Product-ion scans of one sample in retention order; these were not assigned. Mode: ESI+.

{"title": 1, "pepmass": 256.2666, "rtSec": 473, "mz": [161.0583,161.8927,176.1079,178.9881,189.1651,195.9120,197.0307,198.9239,215.1243,217.0789,227.0530], "intensity": [98,80,100,83,60,92,95,85,58,65,70]}

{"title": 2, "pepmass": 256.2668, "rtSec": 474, "mz": [95.0831,105.0308,109.0961,111.0779,116.1031,135.0530,137.0938,168.9242,171.9071,177.1210,180.0655,184.2021,191.1798,195.9147,198.0126,208.9425,213.9145,218.0829,223.1292,226.0195,236.9294,239.1373,244.1465,245.1458], "intensity": [51,48,55,61,100,42,53,44,68,48,70,64,56,58,43,52,56,43,51,55,47,40,41,69]}

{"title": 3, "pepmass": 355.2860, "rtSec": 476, "mz": [128.1443,129.1399,163.1488,180.1831,193.0531,193.1443,207.0079,209.1489,220.9357,225.2019,236.8652,237.1318,254.8542,274.0778,288.9186,294.1057,295.9934,313.2958,314.7065,319.2922,319.8828,336.2906,338.3396,345.8643,346.1827,347.9328,353.2661,353.3193], "intensity": [37,33,39,42,42,36,31,63,43,43,53,37,33,32,100,33,37,33,42,44,33,46,33,52,51,43,58,33]}

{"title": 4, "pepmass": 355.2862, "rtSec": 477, "mz": [111.0611,123.1226,125.0894,131.0878,135.1154,142.1607,169.1234,171.1094,176.1501,192.1414,196.2046,209.0518,212.2120,213.2019,216.9791,220.1010,220.9256,226.1272,258.8894,261.2325,282.0397,288.9177,313.2991,335.1508,336.2906,353.2627,353.3175,355.2810], "intensity": [10,8,8,8,8,7,9,9,9,8,9,8,8,9,10,9,9,9,8,10,8,9,16,9,15,7,11,100]}

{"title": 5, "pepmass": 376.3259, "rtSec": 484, "mz": [145.9387,149.1298,180.0386,193.0777,225.0688,235.1190,238.9002,265.2464,274.1698,275.0703,282.8892,288.9150,319.1602,319.3025,319.9857,329.1942,335.3000,344.2482,346.6750,353.8681,356.2346,363.1198,374.0097,374.2638,374.3016,374.3408], "intensity": [28,24,29,36,27,30,32,25,37,28,30,26,37,32,24,29,24,36,26,26,33,23,23,32,100,26]}

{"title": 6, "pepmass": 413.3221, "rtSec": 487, "mz": [97.0606,137.0985,147.1049,171.0797,175.1091,189.0889,193.1941,203.1044,207.1005,213.1276,219.2102,233.1136,237.2219,255.1371,265.1170,283.0302,283.1474,287.1613,301.1783,335.2822,353.2775,357.2647,377.2762,385.3071,395.2931,396.2966,411.2782,413.3196], "intensity": [3,3,3,6,3,18,6,4,4,4,3,5,12,5,4,3,3,5,3,3,3,5,5,3,10,4,4,100]}

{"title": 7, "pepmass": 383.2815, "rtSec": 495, "mz": [99.0401,110.0963,149.1300,159.0060,159.1180,191.1385,197.1330,204.0489,205.0794,207.1368,212.1510,221.2276,229.1671,232.0924,240.9414,257.1918,266.9903,272.2455,337.2019,338.2005,340.8998,341.1866,343.2227,365.2054,365.3148,366.3210,381.2865,383.2760], "intensity": [7,6,7,8,19,8,8,6,9,8,6,8,10,10,8,11,6,9,7,7,8,8,12,7,12,8,7,100]}

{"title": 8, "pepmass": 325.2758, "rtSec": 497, "mz": [109.1003,160.1122,161.1414,174.9002,177.0892,179.0041,181.1944,227.1460,235.2169,243.8636,247.0505,263.1308,265.1494,272.1338,275.1662,283.0435,283.8846,284.1664,286.3105,288.1697,291.2711,293.1818,303.2870,309.2713,310.3083,323.2127,323.2531,323.2807], "intensity": [39,56,36,40,37,42,37,31,55,37,50,57,48,56,54,45,36,62,79,31,29,50,39,53,46,31,100,37]}

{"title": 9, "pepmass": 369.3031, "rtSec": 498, "mz": [103.1180,142.1642,145.0602,147.0613,158.1008,159.0108,159.1187,171.1119,189.1598,196.1040,198.9798,228.9221,229.0697,245.1020,254.9809,262.0178,303.2604,314.2967,330.1771,338.8739,344.8762,349.2442,351.3042,351.3415,353.2393,366.1641,367.2283,367.2643], "intensity": [43,45,44,50,53,38,51,58,38,43,40,49,39,38,48,52,52,37,67,37,48,45,37,40,39,48,69,100]}

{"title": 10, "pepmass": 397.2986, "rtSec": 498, "mz": [107.0825,165.0532,173.0990,201.1617,224.0278,231.1318,237.1866,241.1543,253.1535,265.1394,281.1644,286.1087,288.0647,292.2688,301.2554,321.0725,331.1761,349.3037,364.2736,367.2389,369.3206,370.3158,377.2616,379.2968,380.3542,394.3269,395.1437,395.2969], "intensity": [70,67,86,74,56,71,92,83,59,71,71,83,100,85,61,67,59,58,56,58,68,56,56,82,62,76,79,61]}

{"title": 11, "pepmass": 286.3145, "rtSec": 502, "mz": [97.9891,107.0106,110.1025,127.1436,135.0761,137.0589,141.1600,187.0658,187.1475,197.0234,218.0213,220.9390,227.0801,228.2363,235.1314,235.1650,243.2339,250.9041,256.1808,262.1406,265.7720,266.2784,266.9089,268.3025,280.9311,284.2932], "intensity": [41,33,49,38,45,45,48,33,39,38,40,41,41,52,47,53,54,49,38,40,32,37,51,38,45,100]}

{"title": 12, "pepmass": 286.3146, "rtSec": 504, "mz": [97.1006,113.1307,122.0606,126.0889,154.1274,159.1091,161.0355,180.0791,196.0348,220.9259,223.0522,240.1113,241.1394,242.1495,245.1399,247.1165,253.1510,256.1461,257.1282,261.1718,264.1039,265.1594,268.3001,277.1511,284.2905,284.3322], "intensity": [41,36,58,45,44,46,50,54,51,44,49,46,37,50,55,42,59,59,41,38,48,54,74,41,100,53]}

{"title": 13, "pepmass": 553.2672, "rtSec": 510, "mz": [141.0132,155.0352,167.0563,181.9908,219.1363,234.1342,245.0833,263.1273,288.9268,361.2863,401.2364,409.2055,414.9509,418.8820,427.0595,434.2838,437.2670,449.2769,461.8300,465.2325,505.2598,506.2588,506.3059,530.5132,550.5027,550.6149,551.2549,551.3638], "intensity": [49,76,67,64,62,57,64,69,55,63,51,56,50,56,51,51,62,52,55,54,100,56,52,60,55,51,63,83]}

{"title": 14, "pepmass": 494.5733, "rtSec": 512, "mz": [102.0639,109.1005,123.1207,147.0762,184.1025,191.1031,226.9476,243.2831,252.0345,271.2583,288.9165,321.2447,334.1539,339.2047,362.2262,379.9931,381.1929,387.8279,397.1693,398.9324,423.8831,423.9896,424.8917,428.2544,453.3050,464.2041,491.3345,492.5392], "intensity": [64,62,68,70,56,51,74,48,51,49,65,54,56,54,58,68,50,54,48,64,52,52,51,54,100,50,56,55]}

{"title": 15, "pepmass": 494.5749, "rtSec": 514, "mz": [90.9695,157.0921,158.9637,220.9351,226.9530,242.2846,270.3152,272.1115,275.1702,277.1050,288.9180,290.2182,343.2160,356.9048,377.2126,379.8071,385.8472,404.8420,413.3807,416.8560,422.2498,437.3351,448.4392,450.2788,451.2973,453.3288,455.3535,471.1861], "intensity": [43,48,51,63,100,51,41,59,41,59,80,46,46,46,38,46,46,45,44,41,42,46,46,45,47,55,42,53]}

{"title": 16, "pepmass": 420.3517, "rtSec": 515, "mz": [151.0980,164.1002,192.1344,222.1819,248.1981,249.2057,251.2069,264.1862,264.7315,265.2013,278.2064,289.1962,290.2080,291.2145,292.2352,295.1827,332.2713,334.1752,350.8954,361.6652,362.2180,365.3423,368.1592,381.3011,384.2061,402.3336,403.3338,417.2840], "intensity": [22,25,19,21,25,100,29,43,17,18,31,30,78,30,33,19,17,24,31,19,16,18,22,20,19,62,29,16]}

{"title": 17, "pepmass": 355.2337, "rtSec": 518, "mz": [95.0850,114.0852,129.0720,135.0784,137.0891,183.1393,197.0307,216.9234,240.9121,261.9085,265.0294,282.9195,283.8510,288.9225,289.2857,293.1442,300.8585,313.2818,315.1868,319.2991,324.6671,327.2076,331.3017,335.3005,336.2955,336.3234,353.2570,353.3057], "intensity": [45,53,49,50,65,53,53,55,49,45,52,46,42,100,48,45,44,46,44,61,43,51,42,43,85,65,46,91]}

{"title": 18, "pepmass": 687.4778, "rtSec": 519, "mz": [147.0807,163.0978,278.1158,293.0659,309.1068,313.2639,337.0410,347.2313,348.2706,352.1854,355.0900,355.2248,355.3113,356.2295,358.2229,365.2635,366.2520,391.4494,396.2566,401.1370,406.2238,420.2592,447.9071,467.3130,492.1822,607.9840,650.4408,685.4373], "intensity": [8,8,6,5,6,13,6,7,8,6,6,100,8,27,6,7,8,6,5,9,7,6,6,6,6,6,8,9]}

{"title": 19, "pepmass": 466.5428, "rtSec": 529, "mz": [149.0571,161.0909,167.1054,215.2471,233.0546,242.2873,264.9259,280.1111,302.0717,341.2013,350.2870,357.2012,423.3007,424.2841,429.3089,435.2680,437.2718,437.3093,438.1713,450.3978,464.1519,464.2505,464.3363], "intensity": [89,80,79,68,71,98,59,89,55,68,59,92,73,65,58,53,85,76,64,100,55,65,55]}

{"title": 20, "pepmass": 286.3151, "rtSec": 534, "mz": [84.0152,100.0311,117.0876,151.1520,154.0014,168.0977,175.9576,177.8611,188.0774,217.1144,220.9342,226.1844,238.0708,238.9346,242.9944,243.1340,244.9904,246.8132,251.1977,268.2637,268.3015,284.2976], "intensity": [58,39,43,61,50,57,56,49,68,48,96,54,47,47,47,76,43,43,45,48,45,100]}

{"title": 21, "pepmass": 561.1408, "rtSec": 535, "mz": [90.9713,130.1599,176.0289,220.9378,221.1805,227.2184,285.9478,292.2219,299.9724,302.2150,383.3253,421.7138,437.1849,444.8801,451.3053,463.1367,463.2995,481.2625,492.2669,497.1988,499.3269,513.3134,523.2914,534.3357,555.3060,558.5612,559.1306,559.3827], "intensity": [7,6,9,8,6,9,7,7,9,8,7,7,7,6,6,6,9,6,7,7,8,7,7,9,7,7,100,26]}

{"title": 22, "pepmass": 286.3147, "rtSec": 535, "mz": [127.1436,171.9776,173.1437,220.9337,241.1948,253.1539,257.2396,264.1165,271.1858,271.8909,284.2945], "intensity": [65,57,68,75,74,100,54,75,62,67,97]}

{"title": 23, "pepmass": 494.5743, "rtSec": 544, "mz": [97.0947,169.0538,220.9391,225.8821,242.2800,260.0760,270.3187,273.7881,288.9210,294.9399,331.2290,335.2169,356.9005,401.3488,405.1899,428.8763,430.3738,430.9066,431.2331,449.2694,451.3610,458.3430,464.3109,479.3735,491.3123,491.3472,492.3058,492.3639], "intensity": [29,35,29,32,55,29,30,36,100,29,40,29,33,40,30,33,30,36,36,34,35,31,34,38,81,38,44,40]}

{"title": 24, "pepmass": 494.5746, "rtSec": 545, "mz": [163.1132,207.1340,216.8591,219.8030,220.9258,226.9520,234.1498,237.0583,242.2820,266.1324,288.9198,303.1520,305.1202,339.2153,356.9133,420.3493,430.3199,437.2969,453.3029,454.2018,455.3426,460.7877,475.2639,475.3185,476.4710,491.3153,491.3573,492.4697], "intensity": [24,22,28,19,18,57,20,21,18,18,100,18,20,21,24,19,20,19,25,29,23,28,26,24,20,33,21,24]}

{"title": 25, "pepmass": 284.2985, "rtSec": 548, "mz": [97.1181,107.0805,125.0938,127.1458,144.1337,144.9833,149.1299,156.8523,163.1537,167.1362,200.2088,223.2394,229.1542,236.1365,238.9834,241.9309,242.0145,261.1392,268.2991,282.2782], "intensity": [57,70,53,68,59,76,64,80,76,61,86,69,92,50,64,55,51,59,100,85]}

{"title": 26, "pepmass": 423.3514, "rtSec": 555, "mz": [133.1032,149.0206,149.0911,167.0102,187.1475,215.1769,218.1917,219.2090,220.9405,225.1197,249.1416,287.2751,288.9224,291.1915,294.1642,307.0178,315.8799,325.8733,327.2689,341.1792,341.2858,347.2982,349.2223,356.9039,368.7054,388.2467,400.1451,407.3657], "intensity": [48,58,48,46,48,49,46,100,52,49,44,46,85,46,52,46,46,59,45,46,58,47,47,47,45,55,60,58]}

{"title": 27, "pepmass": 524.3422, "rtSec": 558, "mz": [95.0888,184.8861,194.9741,195.9731,200.9840,209.1323,212.0206,223.0548,231.0411,270.3193,288.9235,320.9371,326.0563,338.3612,355.0710,361.2032,388.8497,421.2634,435.2758,447.3300,458.8451,466.8268,480.8336,485.3132,487.2532,522.3602,522.5964,522.7486], "intensity": [11,10,10,9,11,9,9,9,9,9,8,10,12,10,8,10,10,8,9,8,10,11,13,10,8,12,100,10]}

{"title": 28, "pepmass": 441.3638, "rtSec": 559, "mz": [107.0785,123.1160,133.1032,148.1205,153.0862,163.1461,181.0497,182.0554,187.1480,189.1623,209.1842,222.1372,232.2075,242.9102,254.2157,273.1755,280.2642,288.9137,306.8886,327.2975,329.3208,341.2268,343.8238,403.1966,422.3386,426.3091,438.3100,439.3209], "intensity": [40,31,34,48,51,38,46,55,44,31,36,38,36,31,31,42,43,35,35,30,31,30,40,30,34,45,32,100]}

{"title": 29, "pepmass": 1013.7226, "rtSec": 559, "mz": [168.0664,190.0504,208.0560,213.1321,221.0665,223.0667,250.0637,253.0471,276.0800,319.9966,354.2241,479.3466,500.3323,513.3982,518.3442,519.3480,519.4671,520.3485,534.0725,625.8599,630.2841,634.3334,783.1907,792.4029,832.2402,937.7864,968.6401,970.2258], "intensity": [4,4,12,4,11,5,9,5,42,5,5,4,11,5,100,39,5,13,4,5,4,4,4,5,4,5,4,4]}

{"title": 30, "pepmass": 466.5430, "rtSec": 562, "mz": [151.0736,151.1446,158.9660,207.1799,226.9543,237.8374,242.2812,243.2798,250.9705,259.9187,264.9228,270.3148,271.3269,283.3150,314.8516,343.2893,354.2357,363.7806,403.3167,413.2142,421.6604,429.3297,447.3181,464.2112,464.3652], "intensity": [70,55,51,64,46,57,100,61,51,49,42,42,45,54,57,55,54,50,44,42,65,50,54,63,68]}

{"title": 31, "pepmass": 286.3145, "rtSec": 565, "mz": [109.0650,118.0609,155.1768,191.1882,205.0453,211.1469,220.9318,221.1153,284.2911,284.3360], "intensity": [64,60,67,76,100,81,72,91,48,86]}

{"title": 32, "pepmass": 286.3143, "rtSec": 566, "mz": [94.9394,126.9685,137.1263,145.1127,158.9631,176.0998,181.1406,210.8801,220.9254,221.9058,232.8872,243.8820,244.1369,247.1097,266.1775,269.1538,284.1426,284.3007,284.3317,284.7838], "intensity": [54,51,57,48,48,56,56,48,48,63,42,51,40,67,47,47,65,100,51,52]}

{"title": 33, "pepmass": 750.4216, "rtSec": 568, "mz": [153.0811,158.9581,211.0536,254.0411,277.0611,279.0857,292.8954,331.2486,333.0696,353.0823,357.1255,361.1237,394.2700,395.0568,410.9024,488.2686,513.9709,585.4009,589.4048,651.0649,667.4797,684.3540,695.3417,696.3507,709.3766,710.3738,711.3683,712.3752], "intensity": [7,9,7,8,7,8,7,9,9,9,7,8,7,7,7,9,9,7,8,7,9,7,12,8,100,23,39,31]}

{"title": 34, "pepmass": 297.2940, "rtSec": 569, "mz": [109.1002,125.1362,158.9652,167.1748,169.1519,183.1339,184.8835,201.8937,203.9010,207.2026,214.9113,226.9541,254.1682,255.2610,256.2624,257.2664,258.2721,278.2841], "intensity": [8,10,6,6,5,8,6,9,6,7,6,9,9,7,100,12,7,9]}

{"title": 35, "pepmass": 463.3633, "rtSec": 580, "mz": [147.1148,150.9857,161.1366,165.2096,179.1402,207.0311,208.1380,209.0637,226.9485,242.2774,247.9089,250.2397,264.9813,270.3150,276.1911,297.2519,307.1229,326.8518,366.7899,375.3089,399.2385,404.3548,417.8764,424.8178,427.3597,443.8187,445.3824,461.8056], "intensity": [34,37,33,37,39,37,36,34,34,41,37,42,36,53,36,48,37,47,34,49,34,36,42,33,100,33,34,38]}

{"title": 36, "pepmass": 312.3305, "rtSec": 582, "mz": [107.9661,111.1148,117.9571,125.9838,131.1198,134.1017,139.9833,141.9818,174.9398,184.0861,217.1523,226.9482,228.9526,240.1543,242.1231,246.9881,256.2734,270.2796,271.2729,271.9107,272.2883,275.0112,278.1824,281.1682,287.6937,290.1973,299.6826,310.3120], "intensity": [50,57,53,36,41,42,94,42,47,47,57,47,46,66,64,43,46,40,44,39,44,44,43,42,51,51,47,100]}

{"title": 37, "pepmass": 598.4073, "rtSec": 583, "mz": [106.9467,122.0670,149.0885,196.0623,226.9495,243.0994,294.9328,341.3591,362.9243,383.2544,460.8427,471.2675,479.1766,482.8084,498.8901,499.2992,510.8127,516.3337,550.7833,553.7066,583.3273,587.1649,587.4109,587.9030,588.9073,595.9132,596.4119,596.6021], "intensity": [62,77,64,91,100,73,54,62,57,61,51,54,55,54,64,77,73,66,65,59,68,53,65,54,62,70,65,54]}

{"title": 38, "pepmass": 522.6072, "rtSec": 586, "mz": [119.0444,150.9435,158.9630,184.8858,226.9503,230.9379,263.1238,298.3089,320.8689,337.2742,381.2497,388.8422,451.2868,455.1894,464.5196,465.5110,478.2744,478.9101,479.3065,480.1130,480.2570,481.2651,501.2929,519.5762,520.3206,520.3773,520.5807], "intensity": [65,54,76,72,66,85,66,87,78,68,60,100,54,79,63,66,57,54,59,62,57,53,60,51,51,65,71]}

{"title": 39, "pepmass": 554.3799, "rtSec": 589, "mz": [133.0824,197.0753,226.9479,263.1597,264.1195,270.9823,280.9008,297.1722,304.8868,347.2682,389.8638,407.2953,413.2580,417.2450,417.7330,475.3110,482.8215,486.3178,491.1051,506.3643,518.3255,518.8376,528.6904,541.3415,551.3158,551.3848,551.5659,552.3849], "intensity": [44,41,65,61,48,51,40,47,47,39,38,39,36,45,50,45,39,42,50,45,59,52,56,40,38,100,42,67]}

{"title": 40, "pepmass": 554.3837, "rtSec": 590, "mz": [158.9632,216.9175,218.9125,226.0703,226.9510,228.9524,232.1195,329.8483,359.2464,363.1123,373.1827,380.2755,388.7094,392.7934,417.2329,420.8795,430.9246,439.1464,479.2943,480.9865,499.8553,518.2985,539.5047,543.3998,551.3981,551.6328,551.9147,552.4026], "intensity": [31,28,34,28,31,29,32,29,37,31,29,29,28,29,34,37,28,28,26,31,29,27,26,40,43,26,32,100]}

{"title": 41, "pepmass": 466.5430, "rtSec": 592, "mz": [117.0679,135.0482,184.8870,214.2550,224.1082,226.9523,228.1277,242.2779,243.2857,304.9041,311.2470,353.0859,354.0178,369.2861,371.9339,409.2154,417.8875,418.4043,418.8319,425.1695,429.3371,442.2213,447.3046,460.2999,463.3368,464.3637,464.5201,464.9593], "intensity": [40,33,44,42,29,31,35,100,45,39,36,47,36,31,31,31,29,39,41,35,37,42,36,31,69,34,31,29]}

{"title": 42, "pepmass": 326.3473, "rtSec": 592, "mz": [156.1351,158.1486,190.9155,202.8676,206.9790,238.1532,256.2623,257.2693,285.2777,286.3073,288.9166,299.1758], "intensity": [30,24,35,21,36,26,100,56,23,24,27,24]}

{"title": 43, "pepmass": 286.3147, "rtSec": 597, "mz": [98.1053,98.9568,113.1326,155.1767,173.1462,187.1665,201.1788,203.1116,210.8857,216.9176,220.9286,227.8665,233.2034,237.1255,243.2299,255.1719,257.2427,260.1688,267.1886,282.1032,284.1395,284.2921,284.3307], "intensity": [48,43,60,44,100,43,43,56,36,44,60,58,43,40,67,60,42,40,65,56,40,43,43]}

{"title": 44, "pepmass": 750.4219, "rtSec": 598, "mz": [106.9570,226.9514,227.9506,231.9346,241.0340,251.0823,265.2498,333.0771,362.9261,415.3163,433.2685,437.2882,493.3133,511.1188,635.4960,656.3120,682.8297,694.3649,695.3320,709.3808,709.7294,710.3821,711.2891,711.3849,712.3876,712.4575,713.3927,747.5037], "intensity": [11,7,7,7,7,7,8,8,7,6,8,6,8,7,8,7,8,6,8,100,6,50,6,48,34,10,7,6]}

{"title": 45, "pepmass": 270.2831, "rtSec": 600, "mz": [95.0849,112.9886,123.0938,135.0066,187.0384,190.9760,223.8491,252.2644], "intensity": [84,85,78,100,76,98,69,95]}

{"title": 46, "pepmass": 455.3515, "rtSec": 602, "mz": [158.9656,212.2350,250.0784,319.2846,319.3131,320.3026,346.3230,352.0918,380.3335,418.0747,452.5191,453.3309,453.4882], "intensity": [61,63,52,51,100,52,55,54,40,49,32,92,52]}

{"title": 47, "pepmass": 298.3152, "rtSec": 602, "mz": [159.0334,182.8860,184.8968,215.1358,229.0576,252.8686,256.2729,258.2747], "intensity": [34,38,44,54,54,100,43,84]}

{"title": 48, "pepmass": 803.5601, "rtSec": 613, "mz": [189.0148,226.9480,301.1382,410.4690,413.2639,414.2678,415.2681], "intensity": [6,4,11,6,100,32,3]}

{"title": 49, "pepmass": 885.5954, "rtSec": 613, "mz": [200.9469,226.9496,243.9407,301.1479,395.3094,410.4646,413.2634,414.2674,415.2606,430.9038,455.2997,465.2233,473.3379,492.5600,493.5436,494.4800,494.5617,495.2964,495.5640,496.3001,496.5715,497.3060,497.7651,508.8972,536.3239,636.4342,682.4693,721.6230], "intensity": [5,8,5,6,5,6,38,11,4,5,4,5,4,8,4,5,58,100,31,36,6,16,5,4,7,5,5,4]}

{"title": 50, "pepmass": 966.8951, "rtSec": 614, "mz": [226.9508,283.2538,288.9128,314.8328,327.1600,350.7965,356.9158,362.9266,378.3675,404.9682,437.1079,456.8334,465.3177,494.5618,494.8810,495.2940,495.5635,496.2944,496.5653,497.3085,529.3671,536.3164,552.7880,712.2753,714.7847,822.2147,825.1738,899.6823], "intensity": [13,9,9,9,10,8,11,10,12,8,9,9,10,100,9,61,55,8,9,8,8,8,13,11,11,9,8,8]}

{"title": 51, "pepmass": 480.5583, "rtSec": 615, "mz": [127.1501,137.0726,226.9477,243.2853,243.9440,256.2536,311.2902,412.2870,413.2639,414.2670,414.4520,424.3611,430.3395,439.2042,441.1334,449.3440,463.7865,464.3524,478.3181,478.4182], "intensity": [56,52,36,34,38,36,36,36,100,73,61,50,47,42,35,37,40,37,50,36]}

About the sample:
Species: Cyanobacteria
MS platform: maXis
Preparation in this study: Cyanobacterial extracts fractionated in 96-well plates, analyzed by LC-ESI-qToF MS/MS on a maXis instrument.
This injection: method: LC-ESI-qToF MS/MS, maXis
Study: Cyanobacteria
MassIVE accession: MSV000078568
